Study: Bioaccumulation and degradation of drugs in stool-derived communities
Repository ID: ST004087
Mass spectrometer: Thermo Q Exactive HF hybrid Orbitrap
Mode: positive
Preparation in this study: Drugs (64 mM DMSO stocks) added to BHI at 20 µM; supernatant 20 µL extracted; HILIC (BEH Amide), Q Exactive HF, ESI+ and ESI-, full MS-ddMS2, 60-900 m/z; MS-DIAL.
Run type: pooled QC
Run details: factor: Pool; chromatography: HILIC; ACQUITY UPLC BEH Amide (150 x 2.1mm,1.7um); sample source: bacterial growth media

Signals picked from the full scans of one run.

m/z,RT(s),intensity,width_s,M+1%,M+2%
448.2543,25,1.9e6,3,-,-
404.2281,25,1.8e6,4,-,-
286.1649,25,1.8e6,3,-,-
195.1016,25,1.7e6,2,-,-
239.1278,25,1.7e6,3,-,-
260.1856,25,1.6e6,2,-,-
378.2487,25,1.6e6,3,-,-
362.2536,25,1.4e6,2,-,-
193.1224,25,1.4e6,3,-,-
209.1173,25,1.4e6,4,-,-
348.2381,25,1.4e6,4,-,-
107.0858,25,1.4e6,4,-,-
394.2073,25,1.3e6,3,-,-
299.1489,25,1.3e6,3,-,-
464.2496,25,1.3e6,3,-,-
267.1590,25,1.3e6,4,-,-
209.1649,25,1.3e6,1,-,-
185.0809,25,1.3e6,2,-,-
251.1853,25,1.3e6,1,-,-
91.0546,25,1.2e6,4,-,-
258.1337,25,1.2e6,3,-,-
327.1803,25,1.2e6,3,-,-
322.2226,25,1.2e6,3,-,-
204.1231,25,1.0e6,2,-,-
155.0703,25,1.0e6,4,-,-
343.2117,25,1.0e6,3,-,-
359.2066,25,1.0e6,5,-,-
327.2168,25,9.8e5,3,-,-
135.0806,25,9.7e5,3,-,-
225.1484,25,9.7e5,3,-,-
462.2697,25,9.2e5,4,-,-
113.0963,25,8.7e5,3,-,-
287.1852,25,8.6e5,2,-,-
177.1274,25,8.6e5,4,-,-
478.3015,25,8.4e5,2,-,-
197.1537,25,7.8e5,3,-,-
464.2859,25,7.7e5,4,-,-
450.2333,25,7.7e5,3,-,-
288.1442,25,6.5e5,4,-,-
99.0444,25,5.2e6,4,-,-
249.2325,25,4.9e6,1,-,-
141.0910,25,4.7e6,3,-,-
113.0599,25,4.7e6,3,-,-
276.1443,25,4.7e6,2,-,-
101.0600,25,4.6e6,2,-,-
95.0859,25,4.4e6,4,-,-
137.0962,25,4.4e6,3,-,-
266.1597,25,4.2e6,1,-,-
227.1278,25,3.9e6,3,-,-
155.1067,25,3.6e6,2,-,-
139.0754,25,3.5e6,2,-,-
255.1227,25,3.2e6,1,-,-
350.2174,25,3.1e6,2,-,-
215.1278,25,2.8e6,4,-,-
276.1806,25,2.8e6,3,-,-
138.0914,25,2.6e6,2,-,-
131.0704,25,2.5e6,2,-,-
153.0910,25,2.5e6,4,-,-
181.1223,25,2.5e6,4,-,-
197.1174,25,2.4e6,3,-,-
201.1122,25,2.4e6,1,-,-
241.1435,25,2.3e6,2,-,-
289.1646,25,2.3e6,2,-,-
320.1704,25,2.2e6,4,-,-
179.1067,25,2.2e6,4,-,-
394.2440,25,2.2e6,3,-,-
450.2700,25,2.1e6,3,-,-
364.1967,25,2.0e6,4,-,-
165.0911,25,2.0e6,4,-,-
151.0754,25,2.0e6,2,-,-
139.1118,25,2.0e6,4,-,-
280.1750,25,1.9e6,1,-,-
466.2650,25,1.8e6,1,-,-
315.1805,25,1.7e6,3,-,-
350.1812,25,1.6e6,3,-,-
231.1228,25,1.5e6,1,-,-
341.1960,25,1.5e6,3,-,-
287.1490,25,1.5e6,2,-,-
166.1226,25,1.5e6,1,-,-
187.0965,25,1.4e6,2,-,-
253.1435,25,1.4e6,4,-,-
329.1962,25,1.3e6,4,-,-
366.2487,25,1.3e6,1,-,-
259.1541,25,1.3e6,1,-,-
237.1485,25,1.3e6,4,-,-
111.0443,25,1.3e6,3,-,-
229.1336,25,1.2e6,2,-,-
170.1176,25,1.2e6,2,-,-
199.0964,25,1.2e6,1,-,-
223.1328,25,1.2e6,3,-,-
184.1333,25,1.1e6,2,-,-
93.0702,25,1.0e6,4,-,-
151.1118,25,9.8e5,4,-,-
129.0911,25,9.7e5,4,-,-
408.2594,25,8.7e5,3,-,-
420.2228,25,8.1e5,4,-,-
362.1811,25,7.7e5,4,-,-
478.2650,25,7.2e5,3,-,-
251.1279,25,7.1e5,4,-,-
273.1333,25,6.8e5,3,-,-
